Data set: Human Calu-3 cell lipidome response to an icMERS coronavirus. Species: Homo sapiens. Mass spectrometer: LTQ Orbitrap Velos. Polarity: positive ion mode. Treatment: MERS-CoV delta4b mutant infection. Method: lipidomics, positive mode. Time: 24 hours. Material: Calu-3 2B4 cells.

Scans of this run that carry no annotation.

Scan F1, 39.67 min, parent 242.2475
224.2659=100, 225.1595=80, 206.2182=24, 200.1019=21, 184.1784=21
182.0312=20, 229.9433=15, 208.1723=11, 167.1960=10, 169.1118=10
201.1089=10, 197.0852=9, 207.1646=9, 171.0133=9, 96.0923=9
199.1363=7, 115.0419=6, 185.0962=6, 116.0569=6, 171.8060=5
84.0845=4, 133.0028=4, 170.0744=4, 98.9358=4, 166.0770=4
196.1296=3, 125.1050=3

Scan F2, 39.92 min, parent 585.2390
568.3542=100, 567.4506=44, 211.1925=22, 527.3863=17, 500.3569=10
472.3901=10, 541.5850=7, 529.4604=6, 501.1681=5, 365.3328=4
473.4474=4, 340.1764=4, 179.1665=4, 537.5353=4, 404.3615=4
525.7048=3, 480.6690=3, 511.4654=3, 550.4907=3, 213.1201=3
549.8460=3, 281.2723=3, 299.2967=3, 356.3931=3, 398.3910=3
439.4517=3, 503.1979=3, 452.4534=3

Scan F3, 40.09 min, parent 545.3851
527.5329=100, 528.3994=42, 500.5232=35, 443.2462=21, 460.7604=20
457.3874=16, 499.5650=14, 310.2379=12, 487.1095=12, 492.8825=12
489.5110=11, 484.9124=11, 463.3272=10, 233.1218=10, 513.5096=9
488.5471=9, 536.8741=9, 502.3105=8, 377.3955=8, 529.0875=8
504.6020=8, 397.3719=8, 357.3178=7, 464.4821=7, 522.1061=7
448.7034=7, 401.3432=7, 510.6625=7

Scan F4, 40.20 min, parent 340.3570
268.2046=100, 286.2500=34, 267.2585=31, 296.3641=16, 266.2922=14
322.2487=14, 250.2788=14, 323.2889=14, 280.3011=9, 123.0991=8
95.0933=8, 111.1423=8, 285.3077=7, 297.3442=6, 98.0567=5
124.1033=5, 248.3118=5, 109.1009=4, 112.0933=4, 166.1216=4
83.0695=4, 168.1249=4, 324.1965=3, 137.1519=3, 151.1248=3
298.3709=3, 96.1003=3

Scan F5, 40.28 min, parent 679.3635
662.6456=100, 661.5548=90, 619.6192=40, 633.6313=30, 577.3365=26
621.5605=23, 595.3196=19, 589.7111=15, 631.3312=14, 643.3993=13
461.4803=10, 297.1720=9, 465.5447=9, 581.4275=8, 644.4639=8
551.9332=8, 435.4927=7, 273.0567=7, 309.7882=7, 289.3252=7
197.1069=7, 521.6563=7, 561.4155=6, 491.4478=6, 576.3456=6
533.7019=6, 370.8297=6, 281.2099=6

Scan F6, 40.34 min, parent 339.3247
95.0851=100, 109.1008=77, 285.2784=73, 97.1008=64, 267.2678=63
123.1166=45, 111.1165=39, 137.1323=26, 249.2575=17, 151.1479=12
247.2419=8, 135.1169=8, 125.1322=7, 265.2516=7, 165.1634=7
121.1007=6, 149.1322=6, 163.1477=5, 322.3173=5, 153.1274=5
179.1793=5, 193.1950=4, 139.1115=4, 177.1636=4, 107.0854=4
125.0956=3, 304.3082=3, 181.1581=3

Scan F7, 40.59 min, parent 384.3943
323.3304=100, 366.3722=14, 103.0750=11, 128.9530=8, 312.3326=5
366.6885=5, 120.1193=5, 191.7934=5, 266.9529=4, 356.7197=4
213.9815=4

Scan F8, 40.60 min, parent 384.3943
366.3505=100, 310.3665=42, 367.3779=29, 271.2697=13, 324.3774=12
337.2598=7, 339.3800=7, 328.2690=6, 311.3209=5, 175.2153=5
155.1401=4, 103.0074=4, 349.3634=3, 326.2672=3, 227.0186=3
145.0708=3, 341.3568=3, 221.2138=3, 251.1615=3, 135.0045=3
296.3502=3, 298.2256=3, 325.2792=3, 270.1177=2, 170.0233=2
348.2695=2, 138.1451=2, 297.2591=2

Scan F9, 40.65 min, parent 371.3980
195.0358=100, 116.9677=20, 268.9490=6, 196.0384=5, 111.0438=4
95.0841=4, 128.9541=3, 129.0530=3, 189.1259=3, 203.1434=3
347.2206=3, 285.0096=3, 192.8968=3, 350.2018=2, 336.9521=2
237.1073=2, 111.9607=2, 146.1600=2

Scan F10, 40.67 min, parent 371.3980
355.1719=100, 259.1092=50, 353.3094=43, 329.0309=33, 283.2954=23
356.1585=18, 354.2907=16, 147.0238=15, 195.0620=13, 128.9629=12
287.0813=10, 328.3047=9, 241.2148=9, 285.9902=7, 269.0165=6
133.1031=6, 177.1381=6, 336.4024=6, 315.3643=5, 301.3210=5
203.0751=5, 268.2956=5, 221.2724=4, 312.2313=4, 149.0233=4
264.7672=4, 189.1029=3, 302.2998=3

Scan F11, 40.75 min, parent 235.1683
217.2163=100, 193.0106=63, 179.2195=51, 135.0098=20, 192.1586=17
175.1039=16, 161.1764=15, 172.9480=15, 191.2161=13, 207.1850=13
135.9916=12, 199.1639=9, 189.1164=7, 151.1406=7, 218.1641=7
97.0588=7, 121.1388=6, 125.0534=6, 133.0143=5, 118.9896=5
128.9530=5, 95.0166=4, 152.0488=4, 163.0587=3, 101.0856=3
180.1999=3, 69.0170=2, 123.1221=2

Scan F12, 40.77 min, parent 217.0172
155.0321=100, 199.1291=95, 173.1214=82, 157.1543=42, 175.0394=15
199.9174=10, 110.9728=7, 158.0818=6, 171.1808=6, 121.0233=6
147.1785=5, 83.0698=5, 115.0770=4, 114.0777=4, 175.9482=3
182.0310=3

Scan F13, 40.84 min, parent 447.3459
289.1023=100, 141.0495=92, 429.4340=76, 391.3103=55, 431.1456=41
307.2957=36, 430.4681=33, 99.0297=22, 85.1197=21, 389.3058=16
387.3328=15, 379.2132=9, 405.2387=9, 167.0579=8, 149.0827=8
247.2741=7, 363.1366=6, 349.4126=6, 271.3411=6, 209.0810=5
411.2678=5, 141.8462=5, 419.6754=5, 373.2380=5, 381.3358=5
111.0386=5, 347.3039=4, 388.4118=4

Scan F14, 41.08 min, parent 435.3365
417.3765=100, 127.0775=42, 277.1875=35, 377.4108=34, 276.1739=34
141.0269=33, 323.0199=32, 142.0453=28, 128.0751=28, 290.1121=27
291.1744=27, 418.4225=25, 85.1075=22, 295.2521=21, 294.2422=15
375.2514=15, 325.0037=14, 309.2639=14, 320.8840=13, 289.1848=13
171.0813=12, 86.1002=12, 275.0591=12, 308.1743=12, 399.4288=11
390.0824=10, 99.0863=10, 151.0778=9

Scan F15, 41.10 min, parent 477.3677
459.4589=100, 460.3761=43, 468.8922=18, 421.4098=10, 417.3212=10
419.4475=9, 349.4111=8, 435.4186=8, 432.7735=7, 335.1041=7
418.4286=6, 416.3110=6, 277.2589=6, 461.3202=5, 445.5045=5
431.8059=5, 392.0953=5, 442.3759=4, 403.2590=4, 437.7686=4
393.4623=4, 365.4334=3, 443.4498=3, 275.0272=3, 255.2379=3
345.0102=3, 395.2832=3, 123.0935=3

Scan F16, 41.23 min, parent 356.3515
356.3566=100, 338.3970=11, 326.3777=7, 339.3223=4, 327.3821=2
321.3630=2, 203.1944=1, 298.8576=1, 241.2716=1, 268.9847=1
267.9553=1, 156.1109=1, 296.1933=1, 226.0950=1, 254.2305=1
279.1745=1, 255.3016=1, 99.0296=1

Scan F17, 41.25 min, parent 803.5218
785.5774=100, 339.2501=62, 385.2065=40, 311.1779=18, 293.2343=17
604.5511=10, 475.3026=9, 184.0165=9, 786.5002=7, 413.3566=7
461.1505=6, 465.2286=5, 705.7849=5, 743.6016=4, 744.5605=4
503.4437=4, 784.7111=4, 389.2420=4, 787.5997=3, 585.8409=3
718.0172=3, 745.5889=3, 695.4669=3, 561.4606=3, 681.6490=3
292.0432=3, 463.4076=3, 747.2089=3

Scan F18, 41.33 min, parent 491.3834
473.4619=100, 431.3963=30, 474.3819=28, 435.3014=21, 433.4473=20
482.5210=10, 417.4608=9, 395.4707=7, 419.4837=7, 406.1812=7
372.2079=7, 349.2123=6, 347.3716=6, 450.1590=6, 445.5268=6
193.1066=5, 434.1087=5, 407.2303=5, 432.3338=5, 425.1870=5
279.1718=5, 405.0711=5, 391.4660=4, 447.4625=4, 251.2309=4
213.0878=4, 210.1996=4, 436.3719=3

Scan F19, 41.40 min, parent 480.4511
435.3716=100, 462.4970=71, 463.3889=70, 434.3874=17, 472.2478=15
407.4197=14, 422.2534=11, 351.1990=11, 421.3110=10, 366.2673=6
295.9904=6, 444.4362=6, 440.3122=6, 382.4242=6, 445.2669=5
395.3184=5, 352.3275=5, 383.4570=4, 423.3075=4, 396.1506=4
425.3778=4, 305.1963=4, 370.3210=4, 405.4394=4, 268.3146=4
380.6734=4, 235.1568=3, 419.8268=3

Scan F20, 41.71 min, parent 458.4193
458.4134=100, 325.3016=39, 174.0871=25, 440.3926=7, 441.4579=6
326.3424=6, 402.3015=3, 403.1974=3, 156.1354=3, 372.9808=1
175.1861=1, 333.2964=1, 361.2146=1, 415.1923=1, 398.2236=1

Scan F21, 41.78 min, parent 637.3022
581.2413=100, 525.1792=23, 637.3029=20, 184.0732=8, 393.0855=7
337.0214=2

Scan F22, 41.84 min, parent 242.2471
225.1561=100, 224.2064=89, 183.0491=27, 141.0878=13, 169.1471=12
182.0521=9, 101.9943=9, 115.1279=9, 161.0697=9, 111.0884=8
84.9143=8, 155.1691=8, 200.1902=7, 201.9862=6, 214.2360=5
81.0421=5, 162.1754=5, 164.0773=5, 179.1729=5, 173.0146=5
156.9482=5, 146.8589=5, 71.9591=5, 199.1712=4, 142.1696=4
172.1401=4, 201.1446=4, 196.1366=4

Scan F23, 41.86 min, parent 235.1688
217.1329=100, 179.1774=70, 193.1566=54, 175.1954=26, 189.2336=15
199.1995=12, 123.1371=12, 207.1854=12, 157.0094=10, 177.2245=9
194.1159=9, 105.0668=9, 129.0447=7, 141.1087=6, 95.0814=6
172.1583=5, 180.0649=5, 121.0264=4, 165.1949=4, 191.2067=4
218.1938=3, 173.0733=3, 176.1660=3, 109.0672=2, 200.1237=2

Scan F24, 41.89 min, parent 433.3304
289.0441=100, 275.0437=86, 141.0145=76, 126.9918=63, 85.0175=37
307.1133=26, 293.1145=25, 99.0149=16, 148.9212=8, 320.9780=2

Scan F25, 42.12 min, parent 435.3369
417.4299=100, 291.1487=75, 141.0635=74, 290.1611=70, 276.1798=68
142.1354=63, 127.1437=62, 85.1099=57, 277.2072=55, 322.8696=43
128.0706=38, 275.1956=29, 98.9751=24, 418.4275=23, 324.9803=22
295.2589=22, 86.0822=21, 289.2339=19, 309.2234=17, 100.0774=16
294.2265=14, 128.9808=13, 148.9843=13, 375.2084=10, 321.0421=10
154.0515=10, 391.2998=9, 143.0875=9

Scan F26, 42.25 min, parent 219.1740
201.1047=100, 149.1360=43, 202.1630=39, 163.1016=38, 159.0233=34
121.0530=27, 176.9653=21, 203.1597=20, 135.1252=19, 136.9841=18
191.1092=14, 145.0209=9, 210.2507=8, 123.0596=7, 199.9676=6
158.0978=6, 128.9113=4, 140.9357=3

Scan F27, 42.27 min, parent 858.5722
282.9700=100, 576.4998=33, 800.7845=28, 673.8464=27, 841.6013=23
598.5936=22, 597.5523=21, 771.8014=19, 609.0062=15, 616.6539=14
528.2545=14, 184.1042=13, 659.8475=13, 797.4838=12, 827.2376=12
840.7030=10, 773.8442=10, 284.0611=9, 850.8270=9, 599.6482=9
808.0381=9, 770.7257=8, 842.2221=8, 849.4717=8, 785.3719=8
766.7943=7, 697.2802=6, 668.6105=5

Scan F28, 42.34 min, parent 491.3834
473.5087=100, 431.5180=25, 474.5053=21, 154.9160=15, 455.5208=14
435.5044=10, 446.3179=10, 329.2421=6, 361.3471=6, 330.3339=6
459.4778=5, 349.7630=5, 328.3625=5, 193.2267=4, 205.0887=4
406.6619=4, 447.2950=4, 417.4760=3, 161.0718=3, 259.1146=3
127.0784=3, 434.7328=3, 299.3224=3, 211.2091=3, 107.0043=3
390.3546=3, 210.1550=3, 432.3885=3

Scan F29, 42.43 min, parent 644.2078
595.2614=100, 626.7181=44, 373.1414=36, 372.1323=30, 609.0679=27
447.0891=24, 594.5992=21, 223.0856=15, 627.5925=12, 243.1152=12
523.5335=11, 609.7401=10, 330.0118=9, 635.9534=9, 458.4607=9
270.3360=9, 371.0042=9, 607.8141=8, 357.0766=8, 356.0900=7
225.1177=7, 445.1290=7, 456.2137=7, 525.3359=7, 355.2041=6
375.3867=6, 538.2538=6, 177.1938=6

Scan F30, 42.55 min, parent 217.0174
199.1379=100, 173.0701=73, 155.0634=72, 157.1153=49, 111.0342=12
189.0446=9, 175.0964=9, 115.1235=8, 128.9991=7, 133.0486=7
147.0545=6, 176.0344=5, 146.1556=4, 121.1193=4, 109.0858=3
114.0736=3, 157.9448=3, 99.0661=3, 200.0103=3, 130.0497=2

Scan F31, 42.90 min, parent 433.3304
275.0327=100, 289.0385=93, 141.0306=64, 127.0061=56, 85.0373=28
307.1238=22, 293.1244=19, 148.9300=15, 99.0032=14, 320.9176=3
322.9256=3, 287.2852=2, 415.3748=2

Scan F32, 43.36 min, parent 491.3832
473.4138=100, 431.3552=24, 474.4569=20, 455.4742=12, 446.4273=11
445.4355=10, 463.4355=10, 376.1166=8, 433.4846=7, 417.3655=6
164.9889=6, 361.2765=6, 429.3334=5, 238.1627=5, 305.2294=5
279.2567=5, 447.4962=4, 341.3038=4, 483.5232=4, 461.5572=4
196.1270=4, 269.0482=4, 363.2361=4, 432.7851=4, 310.3246=3
402.4054=3, 396.4195=3, 430.0150=3

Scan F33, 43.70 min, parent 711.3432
694.3200=100, 575.5963=23, 475.2416=7, 154.9249=7, 237.1779=7
275.2936=6, 692.9208=5, 447.2504=5, 303.2428=5, 321.3591=4
429.2670=4, 210.9730=3, 457.3835=3, 373.3520=3, 655.7207=3
419.3651=3, 285.2354=3, 257.2691=3, 613.4094=3, 391.3478=3
401.3482=3, 247.2700=2, 652.0715=2, 219.0845=2, 337.3694=2
653.6354=2

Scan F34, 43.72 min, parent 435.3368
417.3969=100, 277.1862=62, 276.1245=60, 291.2242=58, 290.1387=45
141.0799=38, 127.1629=36, 322.9248=36, 142.0344=32, 289.3430=19
148.9751=19, 128.0905=18, 275.2731=18, 324.9979=16, 151.0457=16
85.0924=16, 149.9681=14, 418.4008=13, 390.2515=13, 309.2385=12
123.0092=11, 369.4108=11, 295.1519=11, 376.3359=11, 320.9763=10
308.2996=9, 143.0236=9, 375.2025=8

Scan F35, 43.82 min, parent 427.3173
269.1626=100, 409.3824=62, 287.2595=39, 315.1999=35, 217.1535=16
367.3813=15, 185.0690=14, 297.2279=11, 128.9887=11, 410.4702=10
343.0323=9, 371.3201=9, 203.0183=9, 295.1916=8, 366.6698=8
313.9554=7, 273.2062=5, 311.0963=5, 365.4348=4, 389.0335=4
209.0959=4, 279.2361=3, 381.3994=3, 239.2906=3, 400.9198=3
110.8902=3, 395.3582=3, 353.3969=3

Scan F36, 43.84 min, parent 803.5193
785.6625=100, 339.3083=75, 385.2893=48, 311.2955=15, 293.3335=13
786.7365=9, 649.6424=8, 475.3893=7, 340.2381=5, 269.2935=5
503.3037=4, 760.7819=4, 386.3637=4, 604.6164=4, 184.0438=4
743.7057=4, 463.2747=4, 575.5601=3, 667.3129=3, 718.4772=3
729.5996=3, 784.7480=3, 794.3301=3, 265.2888=2, 237.1672=2
199.0018=2, 419.5054=2

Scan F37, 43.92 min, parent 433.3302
275.0632=100, 289.0645=92, 141.0350=54, 127.0051=42, 148.9429=32
85.0368=25, 293.1504=14, 307.2412=14, 99.0571=11, 415.3590=5
320.9161=5, 322.9281=3

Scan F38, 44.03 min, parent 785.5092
475.3116=100, 767.6773=45, 671.3293=44, 649.6023=42, 293.2180=30
339.2499=26, 503.4354=23, 303.2634=21, 349.1908=19, 223.1854=19
184.0348=17, 211.0230=16, 265.1159=16, 768.6624=16, 251.1442=14
600.7172=11, 725.6109=11, 529.4469=11, 275.1653=10, 726.6158=10
192.9816=10, 237.1950=9, 517.5803=9, 730.6592=9, 446.3303=8
183.0409=8, 419.3582=8, 331.3084=8

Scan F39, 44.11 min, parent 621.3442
565.2625=100, 415.1701=92, 509.2457=37, 335.1630=18, 416.2115=15
337.2655=14, 239.0861=11, 603.5449=10, 225.0401=10, 271.2170=9
566.3732=8, 229.0239=7, 433.1624=6, 161.0250=6, 561.5416=6
281.0970=6, 279.0971=6, 241.2173=5, 351.1498=5, 604.5540=5
215.1748=4, 285.1636=3, 243.1846=3, 479.2440=3, 295.2003=3
173.0334=3, 453.2034=3, 338.2580=2

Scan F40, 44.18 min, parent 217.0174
172.9832=100, 154.9571=96, 199.1404=83, 156.9851=36, 129.0819=9
130.0415=7, 132.9254=7, 157.9922=6, 159.0630=6, 200.1673=6
121.0450=4, 87.0220=4, 111.0442=4, 176.1166=3, 181.2143=3
118.9918=2, 109.0289=2

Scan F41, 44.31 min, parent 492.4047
448.3610=100, 475.4396=18, 447.5186=15, 476.4686=4, 446.7344=2

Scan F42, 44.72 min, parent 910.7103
650.6113=100, 649.5439=54, 648.3255=36, 851.7819=28, 651.5820=28
893.7704=25, 791.6777=25, 748.4602=22, 837.3377=21, 850.7441=17
507.5867=15, 774.5519=14, 808.0467=13, 300.1559=11, 339.3534=11
659.9904=11, 728.5322=9, 371.1227=9, 861.8684=9, 875.7802=9
892.7197=8, 812.6405=8, 284.9367=8, 572.6280=8, 627.6791=8
810.8074=8, 900.7278=7, 834.7021=7

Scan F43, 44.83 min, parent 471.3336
331.2410=100, 330.2267=95, 453.4612=92, 329.2558=36, 454.3438=35

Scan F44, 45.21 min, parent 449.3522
141.0385=100, 291.1035=83, 142.0274=79, 290.1576=77, 309.1701=56
308.1649=47, 289.0797=38, 85.0350=35, 99.0313=24, 143.0455=18
86.0275=16, 431.3979=14, 100.0109=13, 307.0813=12, 391.3287=4
83.0400=4, 148.9391=4, 150.9262=3, 84.0393=3, 149.9857=3
101.1150=3, 167.0302=2

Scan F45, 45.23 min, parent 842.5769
824.7064=100, 518.4612=77, 464.3176=52, 262.2262=47, 782.7500=46
485.3458=44, 741.4742=44, 680.5872=42, 463.2723=34, 486.1993=28
701.2220=24, 761.6642=23, 758.2284=23, 450.5240=22, 656.7695=21
657.7722=21, 783.5891=20, 807.7838=20, 662.6191=19, 583.2203=16
460.7435=16, 610.5299=14, 628.3416=14, 697.7080=14, 365.1290=13
438.2603=12, 825.6505=12, 643.7334=12

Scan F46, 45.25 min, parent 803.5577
219.1739=100, 220.1774=81, 184.0729=45, 221.1808=17, 185.0766=4
203.1434=3

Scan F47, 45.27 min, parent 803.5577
219.0914=100, 220.0869=72, 786.3902=61, 221.0892=18, 730.5327=11
784.9545=7, 203.0329=6, 561.1272=4, 729.6014=4, 204.0274=3
562.2192=3

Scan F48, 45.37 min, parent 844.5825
659.7061=100, 672.5823=31, 788.3661=29, 826.6940=24, 724.8759=10
520.6666=10, 562.2704=10, 488.1917=9, 487.3729=8, 784.7587=7
758.4487=7, 184.0522=7, 501.4273=6, 744.2797=6, 827.5761=6
645.4276=6, 650.6812=5, 626.0847=5, 584.6478=5, 463.3519=5
423.3259=5, 504.5828=4, 505.4203=4, 783.8517=4, 759.5811=4
464.9960=4, 399.4305=4, 732.5833=4

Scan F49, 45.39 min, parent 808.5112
589.4272=100, 588.4345=43, 370.2121=41, 371.2059=33, 590.4292=25
241.1395=7, 372.2110=5, 242.1252=3

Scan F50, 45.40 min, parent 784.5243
184.0729=100, 219.1738=78, 220.1770=33, 260.1653=18, 203.1424=16
261.1664=10, 204.1461=10, 163.1119=9, 437.3390=8, 332.1594=7
346.1761=6, 120.9659=6, 124.9988=5, 347.1768=5, 304.1714=5
326.2761=4, 677.3525=4, 424.3695=4, 655.5298=4, 90.9508=4
394.7489=3, 220.0918=3, 470.1860=3, 271.1386=3

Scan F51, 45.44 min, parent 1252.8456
1090.3032=100, 1193.8878=79, 929.3226=74, 1034.5978=59, 788.7755=52
1167.0338=48, 1210.7640=43, 789.6042=42, 491.2764=41, 1136.5159=41
610.4684=41, 349.3113=35, 754.9252=34, 1167.7321=32, 635.4321=28
347.0465=27, 1043.8290=22, 1165.9124=15, 817.6718=12
